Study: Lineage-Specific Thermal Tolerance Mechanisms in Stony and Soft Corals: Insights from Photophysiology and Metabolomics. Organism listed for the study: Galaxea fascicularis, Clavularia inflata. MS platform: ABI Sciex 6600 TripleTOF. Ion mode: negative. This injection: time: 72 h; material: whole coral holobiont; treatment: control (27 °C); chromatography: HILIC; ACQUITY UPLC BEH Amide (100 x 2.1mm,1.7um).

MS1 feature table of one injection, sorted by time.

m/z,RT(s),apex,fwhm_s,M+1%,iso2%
294.063,23,2.5e6,6,-,-
334.105,24,1.4e7,3,-,-
566.200,24,1.3e7,3,29,-
644.222,24,1.2e7,3,-,-
428.120,24,1.2e7,3,-,-
164.085,24,1.1e7,2,-,-
245.057,24,1.1e7,3,-,-
163.015,24,1.0e7,3,-,-
481.146,24,1.0e7,3,-,-
448.137,24,9.3e6,3,-,-
314.213,24,8.7e6,5,-,-
467.131,24,8.6e6,3,-,-
165.092,24,7.0e6,2,-,-
168.030,24,6.8e6,4,-,-
330.110,24,5.7e6,7,-,-
407.110,24,5.4e6,6,-,-
544.158,24,4.7e6,3,-,-
475.184,24,4.3e6,4,-,-
544.256,24,4.2e6,5,-,-
305.078,24,2.7e6,5,-,-
79.957,24,2.2e6,5,-,-
115.030,24,9.8e6,4,-,-
552.184,24,9.7e6,4,39,-
309.073,24,9.2e6,5,-,-
235.101,24,8.7e6,3,-,-
353.200,24,8.4e6,3,-,-
254.094,24,7.5e6,3,-,-
229.098,24,6.5e6,3,-,-
256.109,24,6.5e6,3,-,-
261.052,24,6.2e6,4,-,-
230.997,24,4.9e6,4,-,-
491.179,24,4.8e6,4,-,-
231.070,24,4.2e6,3,-,-
630.078,24,3.9e6,3,-,-
319.057,24,3.6e6,5,-,-
559.168,24,3.2e6,3,-,-
578.199,25,1.3e7,3,26,-
175.051,25,1.3e7,3,-,-
220.061,25,1.2e7,6,-,-
252.088,25,8.4e6,5,-,-
314.115,25,7.4e6,3,-,-
367.115,25,6.3e6,7,-,-
187.051,25,6.3e6,5,-,-
366.131,26,1.3e7,4,-,-
240.051,26,1.3e7,3,-,-
564.183,26,1.3e7,3,-,-
308.126,26,1.2e7,5,-,-
249.052,26,1.2e7,7,-,-
216.981,26,1.1e7,4,-,-
108.009,26,1.1e7,3,-,-
591.195,26,8.9e6,3,-,-
605.210,26,8.7e6,6,-,-
393.094,26,8.7e6,7,-,-
110.001,26,7.9e6,5,-,-
322.104,26,7.6e6,12,-,-
82.006,26,6.9e6,5,-,-
198.077,26,6.5e6,3,-,-
248.093,26,5.9e6,3,-,-
288.197,26,4.4e6,3,-,-
167.048,26,3.9e6,3,-,-
106.030,26,3.6e6,7,-,-
505.030,26,3.2e6,3,-,-
208.025,26,2.6e6,9,-,-
282.186,27,1.2e7,3,-,-
403.195,27,1.2e7,3,-,-
261.088,27,1.0e7,5,-,-
236.068,27,9.7e6,5,-,-
441.152,27,8.9e6,5,-,-
121.006,27,6.5e6,5,-,-
125.024,27,6.5e6,5,-,-
285.019,27,4.7e6,4,-,-
90.035,27,4.3e6,5,-,-
244.109,27,3.9e6,3,-,-
148.040,27,2.9e6,4,-,-
265.119,27,2.5e6,4,-,-
183.012,27,1.4e7,3,-,-
105.046,27,1.2e7,3,-,-
131.025,27,1.1e7,3,-,-
84.009,27,7.7e6,6,-,-
416.183,27,7.7e6,3,-,-
188.047,27,5.9e6,5,-,-
80.014,27,5.6e6,7,-,-
507.315,27,5.5e6,4,-,-
493.299,27,5.1e6,4,-,-
206.070,27,4.5e6,4,-,-
159.056,27,3.4e6,10,-,-
281.104,27,3.2e6,5,-,-
91.055,27,2.1e6,3,-,-
323.169,28,1.4e7,3,-,-
199.061,28,1.4e7,3,-,-
439.136,28,1.3e7,4,-,-
383.073,28,1.1e7,5,-,-
121.017,28,1.1e7,3,-,-
427.136,28,1.0e7,5,-,-
303.099,28,9.9e6,4,-,-
169.051,28,7.7e6,3,-,-
337.185,28,6.9e6,3,-,-
419.108,28,4.8e6,3,-,-
481.299,28,4.4e6,3,-,-
163.040,28,3.8e6,6,-,-
216.067,28,2.9e6,3,-,-
244.083,28,2.8e6,3,-,-
322.094,28,2.4e6,6,-,-
89.014,28,2.1e6,3,-,-
563.200,28,1.4e7,4,22,-
337.205,28,1.4e7,3,-,-
453.152,28,1.2e7,4,-,-
480.162,28,1.2e7,3,-,-
309.153,28,1.1e7,3,-,-
419.123,28,1.0e7,5,-,-
209.075,28,9.2e6,3,-,-
192.067,28,9.1e6,5,-,-
97.029,28,7.4e6,4,-,-
417.162,28,7.3e6,3,-,-
423.014,28,7.3e6,6,-,-
271.039,28,6.4e6,3,-,-
415.260,28,6.3e6,3,-,-
392.146,28,4.9e6,3,-,-
169.014,28,3.3e6,5,-,-
290.078,28,2.2e6,7,-,-
774.284,29,1.3e7,3,41,-
455.255,29,9.1e6,4,-,-
274.003,29,8.7e6,4,-,-
888.316,29,8.0e6,3,-,-
155.035,29,7.8e6,5,-,-
505.158,29,6.4e6,3,-,-
217.098,29,5.0e6,4,-,-
153.039,29,3.8e6,5,-,-
688.247,29,3.5e6,3,-,-
136.999,29,2.7e6,3,-,-
129.056,30,1.4e7,3,-,-
308.946,30,1.3e7,3,-,-
466.147,30,1.2e7,5,-,-
362.136,30,1.1e7,2,-,-
549.184,30,1.0e7,4,-,-
94.030,30,7.3e6,8,-,-
196.011,30,5.6e6,3,-,-
287.114,30,4.7e6,3,-,-
362.197,30,4.4e6,4,-,-
136.004,30,1.4e7,4,-,-
286.181,30,1.4e7,5,22,-
193.062,30,1.2e7,5,-,-
210.077,30,9.3e6,6,-,-
208.049,30,8.9e6,3,-,-
266.067,30,6.8e6,3,-,-
183.041,30,6.4e6,5,-,-
346.202,30,6.0e6,3,-,-
447.152,30,5.6e6,7,-,-
109.017,30,4.6e6,3,-,-
157.041,30,3.9e6,3,-,-
200.057,30,3.5e6,7,-,-
304.155,30,3.5e6,5,-,-
199.025,30,3.2e6,5,-,-
364.213,30,2.9e6,5,-,-
240.051,31,1.3e7,4,-,-
149.036,31,1.3e7,4,-,-
252.051,31,1.3e7,4,-,-
298.093,31,1.1e7,5,-,-
412.249,31,1.0e7,7,38,-
196.062,31,1.0e7,5,-,-
538.205,31,6.0e6,4,-,-
552.220,31,5.5e6,5,-,-
113.024,31,3.3e6,5,-,-
360.218,31,3.3e6,5,-,-
304.094,31,3.1e6,7,-,-
178.051,32,1.2e7,3,-,-
248.068,32,1.0e7,3,-,-
244.073,32,1.0e7,5,-,-
255.099,32,9.8e6,3,-,-
130.051,32,8.6e6,3,-,-
231.078,32,8.4e6,3,-,-
277.083,32,6.8e6,6,-,-
202.062,32,6.4e6,3,-,-
617.180,32,5.3e6,3,-,-
143.035,32,4.6e6,3,-,-
178.015,32,4.2e6,7,-,-
285.063,32,3.5e6,3,-,-
276.099,32,3.4e6,5,-,-
351.083,32,2.8e6,6,-,-
260.078,32,2.6e6,5,-,-
269.078,32,1.4e7,6,-,-
98.956,32,1.2e7,3,-,-
643.288,32,1.1e7,3,-,-
125.991,32,9.2e6,3,-,-
639.228,32,8.9e6,5,-,-
79.957,32,8.8e6,5,-,-
204.078,32,8.5e6,3,-,-
408.142,32,6.5e6,3,-,-
255.062,32,5.1e6,5,-,-
556.256,32,5.0e6,3,-,-
318.110,32,4.9e6,5,-,-
205.025,32,3.6e6,5,-,-
404.147,32,2.2e6,3,-,-
251.104,33,1.2e7,2,-,-
155.046,33,1.2e7,3,-,-
434.157,33,1.1e7,3,-,-
155.002,33,1.0e7,3,-,-
141.067,33,9.5e6,4,-,-
635.220,33,9.0e6,4,-,-
87.009,33,8.7e6,7,-,-
348.120,33,8.1e6,3,-,-
497.266,33,8.0e6,5,-,-
99.009,33,7.3e6,9,-,-
107.001,33,6.2e6,5,-,-
245.057,33,6.1e6,8,-,-
171.042,33,5.6e6,3,-,-
153.043,33,5.3e6,5,-,-
100.934,33,5.2e6,7,-,-
259.057,33,5.1e6,4,-,-
240.088,33,4.9e6,3,-,-
383.110,33,4.1e6,3,-,-
120.045,33,3.3e6,5,-,-
278.067,33,2.3e6,7,-,-
157.026,33,2.1e6,3,-,-
276.063,34,1.4e7,3,-,-
432.105,34,1.3e7,3,-,-
510.173,34,1.3e7,4,-,-
337.104,34,1.1e7,5,-,-
175.051,34,1.1e7,3,-,-
369.132,34,1.0e7,2,-,-
518.239,34,8.6e6,3,-,-
217.062,34,8.5e6,5,-,-
151.015,34,8.4e6,3,-,-
219.041,34,7.9e6,5,-,-
253.072,34,7.8e6,3,-,-
363.119,34,7.4e6,3,-,-
309.110,34,7.0e6,5,-,-
127.060,34,6.4e6,4,-,-
413.121,34,5.9e6,6,-,-
281.067,34,5.3e6,4,-,-
164.035,34,5.1e6,7,-,-
193.051,34,3.7e6,10,-,-
191.010,34,3.4e6,3,-,-
90.035,34,3.1e6,5,-,-
242.104,34,2.4e6,3,-,-
220.062,34,1.4e7,5,-,-
362.099,34,1.2e7,3,-,-
236.057,34,1.0e7,3,-,-
713.305,34,8.9e6,3,-,-
349.104,34,8.8e6,4,-,-
210.041,34,8.6e6,5,-,-
197.057,34,8.5e6,4,-,-
218.094,34,8.4e6,3,-,-
338.088,34,8.0e6,3,-,-
190.051,34,5.8e6,3,-,-
697.298,34,5.3e6,3,-,-
177.043,34,5.3e6,3,-,-
590.446,34,4.9e6,4,-,-
203.046,34,4.8e6,7,-,-
291.062,34,4.4e6,4,-,-
502.245,34,4.1e6,3,-,-
225.052,34,3.8e6,11,-,-
291.099,34,3.6e6,14,-,-
150.020,34,3.3e6,9,-,-
289.083,34,2.7e6,5,-,-
208.062,35,1.4e7,4,-,-
211.072,35,1.3e7,4,-,-
252.099,35,1.2e7,3,-,-
256.083,35,1.1e7,4,-,-
171.012,35,1.1e7,5,-,-
173.036,35,9.6e6,3,-,-
249.153,35,8.7e6,3,-,-
334.105,35,8.7e6,5,-,-
239.031,35,8.6e6,2,-,-
263.067,35,8.4e6,3,-,-
452.131,35,7.8e6,7,-,-
161.036,35,7.7e6,7,-,-
877.535,35,7.0e6,3,-,-
71.014,35,7.0e6,2,-,-
328.061,35,6.4e6,3,-,-
296.089,35,6.2e6,3,-,-
195.078,35,5.9e6,7,-,-
112.972,35,5.9e6,3,-,-
199.073,35,5.9e6,7,-,-
134.025,35,5.8e6,7,-,-
406.126,35,5.7e6,7,-,-
168.067,35,5.0e6,3,-,-
514.245,35,4.6e6,5,-,-
511.157,35,4.3e6,3,-,-
176.035,35,4.1e6,5,-,-
162.020,35,4.0e6,12,-,-
290.078,35,4.0e6,5,-,-
271.073,35,3.8e6,8,-,-
258.098,35,3.7e6,10,-,-
352.071,35,2.9e6,3,-,-
179.035,35,2.6e6,3,-,-
245.030,35,2.6e6,3,-,-
762.545,36,1.3e7,3,-,-
137.012,36,1.1e7,3,-,-
528.310,36,1.1e7,3,-,-
238.084,36,1.1e7,4,-,-
558.235,36,8.8e6,3,-,-
308.125,36,8.7e6,4,-,-
201.067,36,7.6e6,8,-,-
232.062,36,7.4e6,5,-,-
547.205,36,5.3e6,5,-,-
490.294,36,5.2e6,5,-,-
163.015,36,4.8e6,9,-,-
161.072,36,3.0e6,3,-,-
180.067,36,2.5e6,5,-,-
82.030,36,1.9e6,8,-,-
422.157,36,1.1e7,3,-,-
165.092,36,9.3e6,4,-,-
256.997,36,4.2e6,3,-,-
155.035,37,1.3e7,3,-,-
270.062,37,1.3e7,9,-,-
821.545,37,1.2e7,3,-,-
244.083,37,9.7e6,6,-,-
248.020,37,7.3e6,5,-,-
174.020,37,7.2e6,5,-,-
381.094,37,5.6e6,6,-,-
174.056,37,3.5e6,10,-,-
464.168,38,1.2e7,4,-,-
236.990,38,1.2e7,3,-,-
491.142,38,1.1e7,5,-,-
256.046,38,1.0e7,3,-,-
937.515,38,1.0e7,4,-,-
299.089,38,6.6e6,7,-,-
165.989,38,6.6e6,5,-,-
118.030,38,5.5e6,7,-,-
305.078,38,3.8e6,6,-,-
283.094,38,1.3e7,3,-,-
547.352,38,8.3e6,4,-,-
153.031,38,5.8e6,5,-,-
455.175,38,3.9e6,7,-,-
199.061,39,1.4e7,5,-,-
317.089,39,1.2e7,3,-,-
490.331,39,1.2e7,3,-,-
281.285,39,1.2e7,3,-,-
249.052,39,1.1e7,9,-,-
386.109,39,1.1e7,6,-,-
392.250,39,1.1e7,3,-,-
295.301,39,1.0e7,4,-,-
78.959,39,1.0e7,3,-,-
237.052,39,9.7e6,5,-,-
100.817,39,9.1e6,3,-,-
427.262,39,8.9e6,3,-,-
153.019,39,8.5e6,5,-,-
271.048,39,7.2e6,3,-,-
259.243,39,6.8e6,3,-,-
578.347,39,6.7e6,3,-,-
253.254,39,6.6e6,3,-,-
171.066,39,6.4e6,9,-,-
258.187,39,6.3e6,7,-,-
147.020,39,6.2e6,5,-,-
294.118,39,6.1e6,5,-,-
435.203,39,6.0e6,3,-,-
492.311,39,5.9e6,3,-,-
325.104,39,5.9e6,6,-,-
415.180,39,4.8e6,3,-,-
174.067,39,4.8e6,9,-,-
137.996,39,4.5e6,3,-,-
509.088,39,4.2e6,5,-,-
207.114,39,3.4e6,5,-,-
264.088,39,2.8e6,11,-,-
181.051,39,2.6e6,7,-,-
190.051,39,2.6e6,9,-,-
365.270,40,1.3e7,6,-,-
333.207,40,1.3e7,5,-,-
589.326,40,1.0e7,3,-,-
793.515,40,1.0e7,4,-,-
225.186,40,1.0e7,3,-,-
347.259,40,8.8e6,4,-,-
453.370,40,8.8e6,3,-,-
375.291,40,7.5e6,3,-,-
268.083,40,6.6e6,8,-,-
435.252,40,6.3e6,3,-,-
363.254,40,5.8e6,3,-,-
463.225,40,5.5e6,3,-,-
349.202,40,5.2e6,3,-,-
539.290,40,4.7e6,3,-,-
551.319,40,4.4e6,3,-,-
331.192,40,4.3e6,5,-,-
680.514,40,1.4e7,3,-,-
413.291,40,9.9e6,4,-,-
696.509,40,8.0e6,3,-,-
480.381,40,8.0e6,5,-,-
360.299,40,7.9e6,6,-,-
441.323,40,6.9e6,4,-,-
1069.556,40,5.1e6,9,-,-
315.197,40,4.9e6,6,-,-
199.170,40,4.6e6,3,-,-
866.519,40,4.1e6,3,-,-
321.109,40,3.6e6,10,-,-
595.422,40,3.4e6,5,-,-
313.014,41,1.3e7,5,-,-
91.030,41,1.2e7,14,-,-
148.040,41,7.6e6,6,-,-
215.056,41,6.9e6,9,-,-
135.020,41,6.6e6,13,-,-
87.020,41,5.9e6,13,-,-
188.398,41,3.2e6,7,-,-
222.041,41,3.1e6,10,-,-
105.046,41,2.9e6,14,-,-
291.197,41,2.9e6,5,-,-
303.099,41,2.6e6,3,-,-
118.041,41,1.8e6,10,-,-
269.024,42,9.8e6,5,-,-
750.553,42,7.5e6,3,58,-
79.030,42,7.2e6,13,-,-
